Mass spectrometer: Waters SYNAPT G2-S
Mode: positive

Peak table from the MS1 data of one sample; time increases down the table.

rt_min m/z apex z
29.32 333.166 1.6e3 -
29.32 286.310 1.3e3 -
29.32 95.086 1.3e3 -
29.32 760.222 1.3e3 -
29.32 347.076 1.1e3 -
29.32 379.171 1.1e3 -
29.32 209.117 1.0e3 -
29.36 635.345 7.0e3 1
29.36 285.093 3.1e3 -
29.36 308.207 2.2e3 -
29.36 523.352 1.7e3 -
29.36 395.207 1.5e3 -
29.36 341.194 1.3e3 -
29.39 149.060 1.3e4 -
29.39 219.187 7.3e3 -
29.39 337.103 3.9e3 -
29.39 105.034 3.0e3 -
29.39 247.168 1.7e3 -
29.39 191.106 1.3e3 -
29.39 167.070 1.2e3 -
29.39 251.161 1.0e3 -
29.43 127.112 3.8e4 1
29.43 437.218 1.7e4 1
29.43 454.245 1.6e4 1
29.43 459.200 1.3e4 1
29.43 481.182 5.6e3 1
29.43 475.173 4.7e3 1
29.43 497.156 4.0e3 1
29.43 221.117 3.2e3 1
29.43 109.101 2.8e3 -
29.43 323.081 2.6e3 -
29.43 307.083 1.9e3 -
29.43 249.109 1.5e3 -
29.43 329.066 1.4e3 -
29.43 917.391 1.3e3 -
29.43 939.375 1.1e3 -
29.43 895.413 1.0e3 -
29.44 603.320 7.9e4 1
29.44 341.092 1.1e4 1
29.44 625.301 9.7e3 1
29.44 264.062 2.1e3 -
29.44 192.042 1.7e3 -
29.44 641.271 1.5e3 1
29.44 251.200 1.4e3 -
29.44 470.238 1.4e3 1
29.44 606.317 1.4e3 -
29.44 243.116 1.2e3 -
29.47 172.170 9.0e3 -
29.47 310.200 7.6e3 -
29.47 239.162 2.9e3 -
29.47 461.216 2.3e3 -
29.47 198.990 2.3e3 -
29.47 311.115 1.9e3 -
29.47 483.196 1.8e3 -
29.47 282.206 1.6e3 -
29.47 439.233 1.3e3 -
29.47 71.086 1.1e3 -
29.51 333.097 1.9e3 -
29.51 143.106 1.6e3 -
29.51 276.195 1.2e3 -
29.51 457.183 1.2e3 -
29.51 439.214 1.1e3 -
29.56 435.202 1.0e4 1
29.56 229.086 4.9e3 -
29.56 209.164 4.8e3 -
29.56 358.366 4.7e3 -
29.56 125.096 3.0e3 -
29.56 279.231 1.9e3 -
29.56 265.252 1.6e3 -
29.56 279.193 1.0e3 -
29.59 200.237 5.4e3 -
29.59 256.262 1.0e3 -
29.59 211.169 1.0e3 -
29.63 325.094 1.3e4 1
29.63 307.083 4.6e3 -
29.63 271.274 3.4e3 -
29.63 111.117 3.2e3 -
29.63 158.154 1.6e3 -
29.63 271.168 1.5e3 -
29.63 209.189 1.4e3 -
29.63 69.070 1.3e3 -
29.63 295.226 1.3e3 1
29.63 277.216 1.0e3 -
29.66 230.248 3.3e5 1
29.66 327.077 1.1e4 -
29.66 421.223 3.7e3 1
29.66 198.185 2.6e3 -
29.66 289.178 2.4e3 -
29.70 240.232 4.1e5 1
29.70 301.284 4.0e5 1
29.73 304.299 2.9e5 1
29.73 212.237 7.4e3 1
29.73 209.164 7.2e3 -
29.73 788.476 4.1e3 -
29.73 832.500 3.7e3 -
29.73 293.208 9.8e2 -
29.79 272.258 2.3e4 -
29.79 235.169 1.7e4 -
29.79 395.204 1.2e4 -
29.79 161.096 9.5e3 -
29.79 441.295 4.5e3 -
29.79 277.178 4.3e3 -
29.79 221.116 2.8e3 -
29.79 203.106 2.3e3 -
29.79 225.112 2.1e3 -
29.79 241.216 1.4e3 -
29.79 485.256 1.4e3 -
29.79 381.258 1.1e3 -
29.79 339.249 1.0e3 -
29.82 111.117 2.6e3 -
29.82 333.096 1.9e3 -
29.82 405.357 1.8e3 -
29.82 180.980 1.7e3 -
29.82 419.314 1.6e3 -
29.82 674.500 1.4e3 -
29.85 249.184 2.9e3 -
29.85 186.185 2.0e3 -
29.89 240.232 6.1e5 1
29.89 343.295 1.5e5 1
29.89 365.276 2.4e4 1
29.89 253.143 9.9e3 -
29.89 270.242 3.8e3 -
29.92 163.075 1.5e4 1
29.92 105.034 1.1e4 -
29.92 365.134 7.8e3 1
29.92 381.108 2.2e3 -
29.92 229.194 1.0e3 -
29.98 351.252 2.2e3 1
29.98 466.407 1.4e3 -
29.98 442.298 1.3e3 -
29.99 161.096 3.2e3 -
29.99 279.231 1.9e3 -
29.99 684.198 1.6e3 -
29.99 133.065 1.1e3 -
30.02 732.542 8.7e3 -
30.02 177.091 2.4e3 -
30.02 269.246 1.8e3 -
30.02 280.262 1.4e3 -
30.05 163.039 1.8e5 1
30.05 149.023 7.1e4 1
30.05 335.124 4.9e4 1
30.05 351.098 1.3e4 -
30.05 133.028 6.1e3 -
30.05 135.044 6.0e3 -
30.05 121.028 5.8e3 -
30.05 91.054 5.1e3 -
30.05 98.984 4.1e3 -
30.05 205.086 3.1e3 -
30.05 77.039 2.0e3 -
30.05 267.171 1.3e3 -
30.05 320.254 1.1e3 1
30.05 153.054 1.0e3 -
30.08 288.252 3.1e4 -
30.08 300.289 2.9e3 -
30.08 270.242 1.9e3 -
30.12 301.140 1.1e4 1
30.12 350.253 3.7e3 -
30.12 283.262 2.8e3 -
30.12 203.143 2.8e3 -
30.12 387.302 1.6e3 -
30.12 255.231 1.6e3 -
30.12 293.208 1.5e3 -
30.12 570.452 1.2e3 -
30.15 244.227 2.7e4 1
30.15 266.209 1.3e4 -
30.15 227.200 6.5e3 -
30.15 226.216 2.3e3 -
30.15 482.403 2.2e3 -
30.15 474.225 2.2e3 1
30.15 377.324 2.2e3 -
30.15 457.199 2.0e3 1
30.15 479.181 1.4e3 -
30.15 253.215 1.4e3 -
30.15 540.156 1.3e3 -
30.15 345.075 1.1e3 -
30.20 255.174 2.2e3 -
30.20 297.045 2.2e3 -
30.20 281.050 1.6e3 -
30.20 285.334 1.3e3 -
30.20 387.539 1.1e3 -
30.24 399.249 7.0e4 -
30.24 299.161 1.7e4 -
30.24 200.201 1.3e4 -
30.24 273.184 1.0e4 1
30.24 199.073 4.4e3 -
30.24 421.229 4.2e3 -
30.24 487.624 3.8e3 2
30.24 377.265 2.2e3 -
30.24 177.163 1.5e3 -
30.24 255.210 1.3e3 -
30.27 256.263 1.3e4 1
30.27 282.278 2.2e3 -
30.27 685.199 1.3e3 -
30.27 353.229 1.1e3 -
30.27 686.203 1.0e3 1
30.30 258.279 1.8e5 1
30.34 329.315 4.2e4 1
30.34 268.263 3.3e4 1
30.34 597.330 1.5e4 1
30.34 395.238 9.6e3 -
